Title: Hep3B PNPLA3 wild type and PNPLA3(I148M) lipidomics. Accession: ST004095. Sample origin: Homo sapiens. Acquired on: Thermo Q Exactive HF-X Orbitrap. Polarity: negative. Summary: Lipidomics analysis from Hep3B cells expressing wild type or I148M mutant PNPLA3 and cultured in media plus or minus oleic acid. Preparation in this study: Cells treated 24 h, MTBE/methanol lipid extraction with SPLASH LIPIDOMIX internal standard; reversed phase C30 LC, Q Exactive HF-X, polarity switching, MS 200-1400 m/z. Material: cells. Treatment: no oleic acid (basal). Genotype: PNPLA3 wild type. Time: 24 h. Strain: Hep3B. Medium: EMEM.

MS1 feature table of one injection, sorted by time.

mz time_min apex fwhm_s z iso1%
864.577 11.60 3.4e5 13 - -
870.481 11.60 1.9e5 12 1 43
876.499 11.60 1.3e5 8 1 49
810.941 11.60 1.1e5 8 - -
702.589 11.60 8.5e4 12 - -
312.172 11.60 5.5e4 6 - -
735.582 11.61 1.8e5 11 - -
763.597 11.61 1.7e5 14 - -
900.499 11.61 1.6e5 11 - -
723.498 11.61 1.6e5 9 - -
1578.071 11.61 1.1e5 7 - -
1518.072 11.61 7.9e4 4 - -
1506.053 11.61 6.5e4 8 - -
748.615 11.61 5.8e4 8 - -
890.592 11.63 1.0e5 11 - -
802.974 11.63 6.9e4 7 - -
474.286 11.63 5.2e4 9 - -
904.532 11.64 9.4e4 8 - -
858.524 11.66 2.3e5 5 1 63
748.569 11.66 1.5e5 19 - -
236.105 11.66 7.1e4 4 - -
249.964 11.66 6.3e4 10 - -
285.207 11.67 4.7e4 7 - -
841.580 11.68 3.0e5 17 - -
1563.133 11.68 1.6e5 10 1 69
926.517 11.68 5.1e4 7 - -
927.562 11.70 1.4e5 10 - -
1517.144 11.70 1.2e5 9 1 77
1589.148 11.70 1.1e5 5 - -
797.692 11.71 2.2e5 6 1 50
1529.148 11.71 1.1e5 10 1 71
739.589 11.71 1.0e5 15 - -
734.535 11.71 6.1e4 5 - -
933.579 11.73 1.6e5 9 - -
1555.166 11.73 1.5e5 12 1 96
787.572 11.73 9.6e4 7 - -
798.020 11.74 1.4e5 12 - -
904.607 11.74 1.0e5 15 - -
797.209 11.74 7.4e4 10 - -
928.565 11.74 7.4e4 5 - -
1581.181 11.76 3.0e5 10 1 91
1550.213 11.76 2.2e5 10 1 101
1586.134 11.76 1.3e5 16 - -
758.580 11.76 1.1e5 9 - -
1611.143 11.76 7.8e4 7 - -
1588.143 11.76 7.4e4 9 - -
1612.152 11.77 1.9e5 11 1 75
823.550 11.77 1.4e5 8 - -
467.447 11.77 1.3e5 48 - -
1598.137 11.77 1.2e5 8 - -
795.591 11.77 1.2e5 14 - -
797.181 11.77 1.2e5 10 - -
485.000 11.77 8.9e4 10 - -
926.536 11.77 8.3e4 10 - -
1605.182 11.77 7.8e4 7 - -
207.149 11.77 7.7e4 12 - -
582.511 11.79 3.3e5 7 1 48
1543.165 11.79 3.1e5 10 1 99
1575.137 11.79 2.8e5 11 1 57
920.564 11.79 2.1e5 12 - -
958.534 11.80 1.5e5 7 - -
650.498 11.80 1.5e5 7 - -
964.551 11.80 1.2e5 21 - -
828.141 11.80 1.0e5 8 - -
807.553 11.80 9.4e4 23 - -
1637.159 11.80 9.3e4 9 1 86
804.211 11.80 9.0e4 14 - -
676.493 11.80 8.2e4 6 - -
787.597 11.80 8.1e4 23 - -
821.668 11.80 8.1e4 7 - -
819.550 11.80 7.9e4 10 - -
770.566 11.80 7.7e4 13 - -
207.144 11.80 7.3e4 13 - -
899.566 11.81 2.2e5 7 1 50
1537.117 11.81 1.7e5 14 - -
881.602 11.81 7.3e4 10 - -
227.092 11.81 5.6e4 10 - -
1574.131 11.83 2.7e5 16 - -
214.385 11.83 1.9e5 30 - -
832.589 11.83 1.6e5 14 - -
920.518 11.83 1.4e5 10 - -
898.571 11.83 1.2e5 16 - -
829.018 11.83 1.1e5 16 - -
843.537 11.83 8.8e4 10 - -
790.986 11.83 8.8e4 10 - -
731.541 11.84 3.0e5 23 1 38
223.028 11.84 1.5e5 9 - -
1600.150 11.84 1.4e5 11 - -
797.078 11.84 1.0e5 9 - -
790.167 11.84 8.0e4 7 - -
835.574 11.84 7.9e4 6 - -
799.547 11.84 7.5e4 6 - -
959.538 11.84 7.5e4 8 - -
1099.270 11.86 3.2e5 6 1 85
809.514 11.86 2.0e5 10 - -
790.647 11.86 2.0e5 10 - -
239.059 11.86 1.4e5 10 - -
921.568 11.86 1.0e5 15 - -
862.597 11.86 8.8e4 13 1 78
760.550 11.86 7.9e4 11 - -
875.565 11.87 2.9e5 14 1 61
708.546 11.87 2.3e5 8 - -
214.382 11.87 2.0e5 16 - -
1536.113 11.87 1.9e5 14 - -
923.583 11.87 1.1e5 18 - -
784.124 11.87 1.0e5 9 - -
1525.103 11.89 1.3e5 9 - -
397.369 11.89 7.2e4 23 - -
1548.104 11.90 2.6e5 9 1 71
1486.086 11.90 1.8e5 7 1 65
1518.131 11.90 1.5e5 9 1 57
870.482 11.90 7.9e4 5 - -
853.532 11.90 7.0e4 8 - -
818.544 11.90 6.2e4 4 - -
1506.056 11.92 1.5e5 5 1 70
770.496 11.92 1.1e5 11 - -
937.582 11.92 1.1e5 5 - -
344.979 11.92 8.8e4 44 - -
1601.153 11.92 8.1e4 13 - -
962.469 11.92 5.4e4 7 - -
849.550 11.93 3.2e5 16 - -
1510.085 11.93 2.6e5 10 1 106
439.416 11.93 2.1e5 65 - -
798.529 11.93 1.6e5 13 - -
302.831 11.93 8.4e4 19 - -
280.983 11.93 5.6e4 35 - -
1530.051 11.94 3.3e5 5 1 76
1223.764 11.94 2.0e5 4 1 44
758.401 11.94 1.6e5 8 - -
878.512 11.94 1.4e5 10 1 41
770.720 11.94 1.3e5 8 - -
1653.093 11.94 1.3e5 4 1 106
294.179 11.94 1.0e5 41 - -
1538.117 11.94 8.7e4 18 - -
1556.071 11.94 8.3e4 7 - -
207.088 11.94 7.3e4 34 - -
1523.089 11.94 6.6e4 7 - -
756.555 11.96 1.4e5 17 - -
764.136 11.96 1.4e5 10 1 47
1517.129 11.96 1.1e5 10 - -
894.481 11.97 2.6e5 9 1 54
955.552 11.97 2.6e5 8 1 64
900.498 11.97 1.8e5 10 - -
1551.115 11.97 9.3e4 12 - -
979.552 11.97 5.7e4 3 - -
454.435 11.97 5.5e4 33 - -
672.497 11.99 1.6e5 8 - -
1534.079 11.99 8.5e4 6 - -
242.176 11.99 5.7e4 26 - -
297.243 11.99 5.4e4 9 - -
736.551 12.00 1.1e5 16 - -
728.600 12.00 8.2e4 8 - -
766.149 12.00 6.1e4 5 - -
806.556 12.00 5.5e4 16 - -
1496.066 12.00 5.1e4 5 - -
766.946 12.00 4.5e4 4 - -
1586.128 12.00 4.4e4 6 - -
868.598 12.02 9.5e4 21 - -
698.514 12.02 8.6e4 10 - -
757.559 12.02 8.1e4 12 - -
474.286 12.02 5.8e4 15 - -
302.834 12.03 5.5e4 5 - -
440.419 12.03 5.5e4 32 - -
455.410 12.03 5.0e4 6 - -
1514.104 12.03 4.3e4 4 - -
796.512 12.05 2.5e5 9 1 72
236.105 12.05 8.1e4 24 - -
858.483 12.05 6.0e4 7 - -
737.552 12.05 5.7e4 8 - -
757.647 12.06 3.5e5 10 1 52
867.596 12.06 2.5e5 19 - -
884.565 12.06 2.1e5 35 - -
848.545 12.06 1.6e5 10 - -
826.636 12.06 1.5e5 12 - -
836.583 12.06 1.3e5 18 - -
626.536 12.06 7.2e4 6 - -
264.934 12.06 4.1e4 21 - -
668.547 12.07 3.0e5 9 1 57
1498.079 12.07 7.2e4 12 - -
481.332 12.09 1.6e5 30 - -
702.585 12.09 8.1e4 23 - -
740.563 12.09 6.8e4 7 - -
933.579 12.09 5.5e4 18 - -
1275.793 12.10 1.7e5 7 1 98
453.431 12.10 1.4e5 59 - -
888.497 12.10 1.2e5 7 1 53
782.497 12.10 8.7e4 12 - -
578.434 12.10 6.9e4 3 - -
232.931 12.10 6.3e4 11 - -
1525.104 12.10 5.6e4 8 - -
621.521 12.10 5.1e4 4 - -
934.647 12.12 1.5e5 8 1 67
846.527 12.12 1.4e5 10 1 48
696.488 12.12 1.4e5 8 1 55
788.591 12.12 9.6e4 10 - -
737.678 12.12 9.6e4 9 - -
926.535 12.12 7.9e4 19 - -
586.630 12.12 6.9e4 5 - -
752.139 12.12 6.0e4 3 - -
786.568 12.12 5.9e4 9 - -
650.189 12.12 5.8e4 3 - -
816.509 12.12 5.7e4 5 - -
302.828 12.12 5.3e4 12 - -
950.470 12.12 5.0e4 4 - -
784.513 12.12 4.5e4 15 - -
886.558 12.13 6.4e4 7 - -
882.482 12.15 1.0e5 7 - -
297.153 12.15 8.7e4 36 - -
233.930 12.15 5.8e4 26 - -
742.586 12.15 5.4e4 5 - -
727.601 12.15 4.9e4 8 - -
875.567 12.16 2.9e5 10 1 60
735.520 12.16 2.7e5 7 1 33
777.635 12.16 2.3e5 23 - -
1122.715 12.16 1.8e5 7 1 79
570.510 12.16 1.7e5 7 1 30
481.463 12.16 1.0e5 20 - -
795.636 12.16 9.2e4 26 - -
930.624 12.16 6.8e4 13 1 56
645.450 12.16 5.7e4 19 - -
215.129 12.16 4.9e4 4 - -
468.451 12.16 4.7e4 23 - -
921.569 12.16 4.7e4 11 - -
511.473 12.16 4.0e4 17 - -
762.600 12.18 2.3e5 28 1 78
735.582 12.18 1.7e5 21 1 47
742.632 12.18 9.4e4 19 - -
638.498 12.18 8.8e4 6 - -
964.485 12.18 7.4e4 10 1 82
719.586 12.18 6.5e4 24 1 54
876.499 12.18 5.9e4 5 - -
952.551 12.18 5.3e4 13 - -
860.592 12.18 4.5e4 15 - -
815.604 12.19 2.6e5 19 - -
880.532 12.19 2.0e5 9 1 49
896.500 12.19 1.3e5 16 1 58
811.580 12.19 1.1e5 19 - -
970.501 12.19 9.8e4 11 - -
596.526 12.19 5.3e4 5 - -
1558.105 12.19 5.2e4 6 - -
812.113 12.19 5.1e4 5 - -
426.403 12.19 4.9e4 14 - -
1038.490 12.19 4.8e4 10 - -
725.514 12.20 4.5e4 7 - -
902.515 12.22 1.9e5 13 1 58
774.638 12.22 6.1e4 8 - -
1452.860 12.22 4.1e4 5 - -
299.919 12.23 1.5e5 14 - -
407.169 12.23 6.4e4 14 - -
664.513 12.23 5.2e4 5 - -
661.481 12.23 4.3e4 9 - -
850.499 12.23 4.2e4 5 - -
283.192 12.23 3.9e4 8 - -
825.634 12.25 2.3e5 15 - -
271.016 12.25 8.8e4 12 - -
313.238 12.25 6.4e4 24 - -
1410.847 12.25 5.7e4 6 - -
310.931 12.25 5.4e4 15 - -
226.978 12.26 2.0e5 15 - -
232.986 12.26 4.7e4 12 - -
304.914 12.26 4.5e4 17 - -
877.644 12.26 4.0e4 5 - -
316.948 12.28 4.8e4 10 - -
1249.779 12.29 7.7e4 7 1 91
1233.783 12.29 6.1e4 9 1 79
799.550 12.31 3.2e5 7 1 76
212.979 12.31 2.8e5 65 - -
329.033 12.31 8.7e4 21 - -
812.582 12.32 3.2e5 10 - -
922.579 12.32 1.9e5 10 - -
325.184 12.32 1.8e5 31 - -
242.943 12.32 1.7e5 26 - -
769.573 12.32 1.3e5 14 - -
698.513 12.32 7.9e4 8 - -
300.096 12.32 7.7e4 30 - -
910.579 12.32 6.6e4 11 - -
690.508 12.32 5.8e4 11 - -
822.527 12.32 5.5e4 7 - -
359.071 12.32 5.3e4 10 - -
1275.795 12.32 5.2e4 6 - -
285.207 12.32 4.0e4 14 - -
964.551 12.34 1.1e5 9 1 48
958.535 12.34 6.5e4 6 1 52
990.567 12.34 6.0e4 17 1 54
960.662 12.34 5.3e4 8 - -
1032.540 12.34 4.6e4 5 - -
248.973 12.35 2.2e5 45 - -
203.060 12.35 6.9e4 33 - -
269.212 12.35 4.1e4 15 - -
206.972 12.37 1.2e5 61 - -
724.529 12.37 1.1e5 7 - -
1207.768 12.38 2.6e5 5 1 67
911.573 12.38 1.5e5 5 - -
973.543 12.38 4.6e4 4 - -
906.565 12.40 8.2e4 4 - -
946.580 12.41 2.0e5 4 1 82
808.512 12.41 2.0e5 8 - -
562.520 12.41 1.7e5 5 - -
713.513 12.41 1.4e5 11 - -
219.878 12.41 7.2e4 3 - -
801.614 12.43 1.9e5 6 1 41
743.534 12.43 1.8e5 7 - -
948.593 12.43 1.7e5 5 - -
1509.158 12.44 3.5e5 6 1 103
908.521 12.44 3.5e5 6 - -
914.536 12.44 2.1e5 5 - -
1563.135 12.44 1.6e5 4 - -
1612.152 12.44 1.5e5 4 - -
772.270 12.46 3.3e5 5 - -
784.929 12.46 3.3e5 4 - -
778.943 12.46 2.7e5 4 - -
1501.105 12.46 2.1e5 4 - -
1606.122 12.47 2.5e5 6 1 104
779.165 12.47 1.8e5 4 - -
1640.179 12.49 1.7e5 6 - -
1536.180 12.51 3.5e5 10 - -
1647.142 12.51 2.8e5 5 - -
797.926 12.53 3.6e5 6 - -
822.567 12.53 3.4e5 18 - -
1576.134 12.53 3.4e5 10 - -
201.395 12.53 3.4e5 14 - -
1526.113 12.53 3.2e5 11 1 72
795.554 12.53 2.9e5 17 - -
201.400 12.53 2.6e5 17 - -
302.833 12.53 1.7e5 8 - -
1578.148 12.53 1.6e5 9 - -
918.555 12.54 2.8e5 22 1 82
806.494 12.56 2.6e5 10 - -
796.548 12.59 2.4e5 22 - -
886.610 12.59 2.3e5 4 - -
1577.138 12.60 2.1e5 13 - -
804.766 12.62 3.5e5 16 - -
827.628 12.62 2.5e5 10 - -
1564.034 12.62 2.2e5 8 - -
809.592 12.63 1.7e5 7 - -
207.648 12.64 1.6e5 17 - -
1616.181 12.66 3.5e5 17 1 127
1658.156 12.66 2.4e5 10 1 99
888.536 12.66 1.9e5 12 - -
1624.145 12.66 1.7e5 8 - -
207.653 12.67 1.5e5 10 - -
940.551 12.69 3.2e5 18 - -
803.620 12.69 2.8e5 13 - -
1451.087 12.69 1.6e5 8 - -
1479.109 12.70 2.9e5 12 - -
816.575 12.70 2.5e5 18 - -
1623.138 12.72 1.9e5 7 - -
804.438 12.72 1.8e5 5 - -
888.577 12.73 2.8e5 9 - -
846.481 12.73 2.5e5 11 - -
760.515 12.73 1.7e5 9 - -
1233.783 12.73 1.3e5 3 - -
483.442 12.73 1.1e5 11 - -
1505.125 12.75 2.9e5 11 - -
716.177 12.75 2.4e5 10 1 46
302.832 12.75 1.7e5 14 - -
1545.091 12.75 1.7e5 11 - -
727.647 12.75 1.5e5 13 - -
772.577 12.75 1.4e5 10 - -
838.599 12.75 1.2e5 7 - -
716.887 12.76 2.4e5 6 - -
722.146 12.76 2.1e5 11 - -
710.650 12.76 2.0e5 11 - -
710.968 12.76 2.0e5 12 - -
882.614 12.77 3.3e5 31 - -
1530.137 12.77 2.5e5 11 - -
960.551 12.77 2.2e5 16 - -
214.386 12.79 2.8e5 8 - -
756.550 12.79 1.0e5 6 - -
742.170 12.81 2.5e5 9 1 47
860.592 12.81 1.8e5 4 - -
1570.104 12.81 1.5e5 10 1 115
873.500 12.81 1.4e5 5 - -
716.860 12.81 9.2e4 4 - -
800.547 12.82 1.5e5 8 - -
206.972 12.82 1.2e5 4 - -
1531.142 12.82 1.0e5 7 - -
748.470 12.83 2.0e5 8 - -
736.680 12.83 1.8e5 7 - -
878.512 12.83 1.6e5 6 - -
248.973 12.83 1.5e5 19 - -
244.985 12.83 1.2e5 5 - -
1614.165 12.85 2.3e5 8 1 92
872.498 12.85 2.2e5 11 - -
1075.884 12.85 1.6e5 5 1 79
760.515 12.85 1.4e5 6 - -
906.622 12.87 1.3e5 5 - -
242.943 12.87 1.1e5 11 - -
830.153 12.87 1.0e5 4 - -
862.560 12.88 3.4e5 11 - -
922.579 12.88 3.2e5 10 1 66
1173.291 12.88 2.3e5 5 1 116
875.569 12.88 1.2e5 4 - -
856.529 12.88 1.2e5 7 - -
223.028 12.89 1.5e5 7 - -
1555.144 12.89 1.0e5 4 - -
701.585 12.91 1.7e5 8 - -
704.524 12.91 1.7e5 6 - -
473.283 12.91 1.3e5 8 - -
1045.858 12.92 2.6e5 3 - -
